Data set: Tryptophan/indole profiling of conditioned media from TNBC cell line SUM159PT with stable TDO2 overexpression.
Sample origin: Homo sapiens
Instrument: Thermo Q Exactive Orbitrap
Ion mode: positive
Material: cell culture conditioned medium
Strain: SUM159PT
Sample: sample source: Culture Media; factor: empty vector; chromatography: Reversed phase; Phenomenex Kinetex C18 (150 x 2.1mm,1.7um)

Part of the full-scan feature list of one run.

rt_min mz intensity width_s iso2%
3.76 336.908 3.8e5 3 -
3.76 73.532 3.8e5 7 -
3.76 320.884 3.7e5 5 51
3.76 100.956 3.4e5 3 -
3.76 760.584 3.4e5 5 -
3.76 145.980 3.3e5 5 -
3.76 332.910 3.2e5 4 -
3.76 734.568 3.0e5 3 -
3.76 215.008 2.8e5 3 -
3.76 173.981 2.7e5 4 -
3.76 92.503 2.6e5 6 -
3.76 415.762 2.4e5 3 -
3.76 191.014 2.3e5 5 -
3.76 786.599 2.2e5 3 -
3.76 125.972 2.1e5 6 -
3.76 175.980 2.1e5 4 -
3.76 217.006 2.1e5 5 -
3.76 103.032 1.6e5 9 -
3.76 154.485 1.6e5 1 -
3.76 192.061 1.6e5 6 -
3.76 187.007 1.6e5 4 -
3.76 162.993 1.6e5 3 -
3.76 223.014 1.5e5 6 -
3.76 166.486 1.4e5 6 -
3.76 124.543 1.4e5 6 -
3.76 295.882 1.4e5 2 -
3.76 432.763 1.3e5 5 -
3.76 182.995 1.0e5 2 -
3.76 171.006 9.5e4 2 -
3.76 187.981 9.3e4 3 -
3.76 412.776 8.9e4 2 -
3.76 159.985 8.6e4 2 -
3.76 115.557 6.8e4 2 -
3.77 122.964 5.0e5 5 -
3.77 103.507 4.3e5 5 -
3.77 102.532 3.3e5 7 -
3.77 114.519 3.2e5 2 -
3.77 95.502 3.0e5 2 -
3.77 271.916 1.9e5 5 -
3.77 82.022 1.8e5 4 -
3.77 175.992 1.0e5 4 -
3.78 129.536 5.4e5 5 -
3.78 69.993 4.0e5 5 -
3.78 129.958 3.7e5 4 -
3.78 444.220 3.3e5 4 -
3.78 94.502 3.1e5 4 -
3.78 72.937 2.6e5 2 -
3.78 242.022 2.4e5 5 -
3.78 285.893 2.3e5 5 -
3.78 421.264 2.2e5 4 -
3.78 456.220 2.2e5 5 -
3.78 164.981 2.0e5 7 -
3.78 761.587 1.9e5 4 -
3.78 277.859 1.9e5 3 -
3.78 74.096 1.7e5 9 -
3.78 126.955 1.7e5 4 -
3.78 164.991 1.7e5 3 -
3.78 234.459 1.6e5 4 -
3.78 216.981 1.5e5 10 -
3.78 341.923 1.4e5 5 -
3.78 832.511 1.4e5 6 -
3.78 326.880 1.3e5 3 -
3.78 96.011 1.3e5 7 -
3.78 108.525 1.3e5 7 -
3.78 290.886 1.0e5 3 -
3.78 204.025 9.0e4 4 -
3.78 165.067 8.6e4 4 -
3.78 480.720 8.4e4 4 -
3.78 305.899 8.2e4 3 -
3.78 201.991 2.2e5 4 -
3.78 319.888 1.1e5 4 -
3.79 178.026 2.2e5 4 -
3.79 206.014 1.9e5 3 -
3.79 67.996 1.6e5 6 -
3.79 121.023 1.6e5 2 -
3.79 147.993 1.3e5 5 -
3.79 207.501 1.3e5 3 -
3.79 97.076 5.6e5 14 -
3.79 157.006 5.6e5 4 -
3.79 222.016 5.2e5 4 -
3.79 415.260 4.9e5 3 -
3.79 72.937 4.4e5 3 -
3.79 114.964 3.9e5 7 -
3.79 139.963 3.5e5 5 -
3.79 161.494 3.1e5 5 -
3.79 104.507 2.9e5 5 -
3.79 202.509 2.8e5 4 -
3.79 313.928 2.7e5 4 -
3.79 173.960 2.3e5 6 -
3.79 115.516 2.1e5 2 -
3.79 183.982 1.9e5 3 -
3.79 275.938 1.7e5 2 -
3.79 87.509 1.4e5 3 -
3.79 143.011 1.4e5 10 -
3.79 833.514 1.3e5 3 -
3.79 225.986 1.3e5 3 -
3.79 166.954 1.2e5 3 -
3.79 142.967 8.2e4 3 -
3.79 209.025 8.0e4 4 -
3.79 151.979 7.7e4 3 -
3.80 175.492 5.5e5 3 -
3.80 237.019 4.1e5 5 -
3.80 124.087 2.7e5 6 -
3.80 117.024 2.2e5 8 -
3.80 89.001 1.9e5 5 -
3.80 125.038 1.8e5 9 -
3.80 316.891 1.6e5 4 -
3.80 124.041 1.6e5 12 -
3.80 152.489 1.6e5 5 -
3.80 247.943 1.6e5 5 -
3.80 85.084 1.4e5 12 -
3.80 197.013 1.1e5 4 -
3.80 199.015 5.1e5 7 -
3.80 96.961 4.8e5 4 -
3.80 117.959 4.6e5 13 -
3.80 137.037 4.6e5 4 -
3.80 133.993 4.4e5 6 -
3.80 112.967 4.0e5 35 -
3.80 194.975 3.9e5 9 -
3.80 135.992 3.8e5 5 -
3.80 119.523 3.6e5 7 -
3.80 211.987 3.1e5 8 -
3.80 111.541 3.1e5 6 -
3.80 118.028 2.8e5 6 -
3.80 166.004 2.6e5 7 -
3.80 127.967 2.5e5 4 -
3.80 150.988 2.4e5 6 -
3.80 131.023 2.3e5 6 -
3.80 224.988 2.1e5 8 -
3.80 125.964 2.0e5 8 -
3.80 89.011 1.9e5 3 -
3.80 299.912 1.6e5 4 -
3.80 95.973 1.5e5 5 -
3.80 142.959 1.5e5 4 -
3.80 184.003 1.5e5 4 -
3.80 211.003 1.3e5 4 -
3.80 95.060 1.3e5 7 -
3.80 197.001 1.3e5 5 -
3.80 166.980 1.2e5 6 -
3.80 171.006 1.2e5 2 -
3.80 119.527 8.8e4 3 -
3.80 247.467 7.3e4 5 -
3.81 180.044 5.6e5 7 -
3.81 193.504 4.9e5 4 -
3.81 243.002 4.7e5 4 -
3.81 192.022 4.5e5 8 -
3.81 168.998 4.5e5 9 -
3.81 195.020 4.4e5 6 -
3.81 101.071 4.1e5 15 -
3.81 99.010 3.7e5 3 -
3.81 129.524 3.5e5 2 -
3.81 162.984 3.4e5 7 -
3.81 90.005 3.3e5 3 -
3.81 131.929 3.3e5 6 -
3.81 203.971 3.2e5 4 -
3.81 131.021 2.9e5 5 -
3.81 196.993 2.6e5 6 -
3.81 176.952 2.6e5 10 -
3.81 221.993 2.1e5 4 -
3.81 212.985 2.1e5 4 -
3.81 244.997 2.0e5 3 -
3.81 169.006 2.0e5 6 -
3.81 159.969 1.9e5 6 -
3.81 107.517 1.8e5 5 -
3.81 132.003 1.8e5 6 -
3.81 173.956 1.6e5 4 -
3.81 856.510 1.6e5 5 -
3.81 107.025 1.6e5 4 -
3.81 166.064 1.5e5 3 -
3.81 189.489 1.5e5 5 -
3.81 178.949 1.4e5 7 -
3.81 133.926 1.4e5 5 -
3.81 197.980 1.4e5 3 -
3.81 194.985 1.3e5 3 -
3.81 308.857 1.2e5 5 -
3.81 133.063 9.4e4 5 -
3.82 127.972 9.9e4 11 -
3.82 238.462 8.1e4 4 -
3.82 94.545 5.1e5 3 -
3.82 183.985 3.2e5 2 -
3.82 188.511 2.1e5 3 -
3.82 106.050 2.1e5 5 -
3.82 115.527 1.7e5 6 -
3.82 69.495 1.6e5 4 -
3.82 225.029 1.4e5 3 -
3.82 235.972 1.1e5 9 -
3.83 109.018 1.3e5 4 -
3.83 102.030 1.2e5 4 -
3.83 96.514 1.4e5 7 -
3.83 114.960 1.1e5 3 -
3.83 221.977 1.1e5 4 -
3.83 193.977 9.6e4 4 -
3.83 103.955 7.6e4 10 -
3.83 155.974 7.3e4 5 -
3.84 160.983 4.3e5 12 -
3.84 96.961 3.2e5 3 -
3.84 81.045 2.3e5 17 -
3.84 113.959 1.4e5 2 -
3.84 108.523 1.4e5 7 -
3.84 115.522 1.2e5 7 -
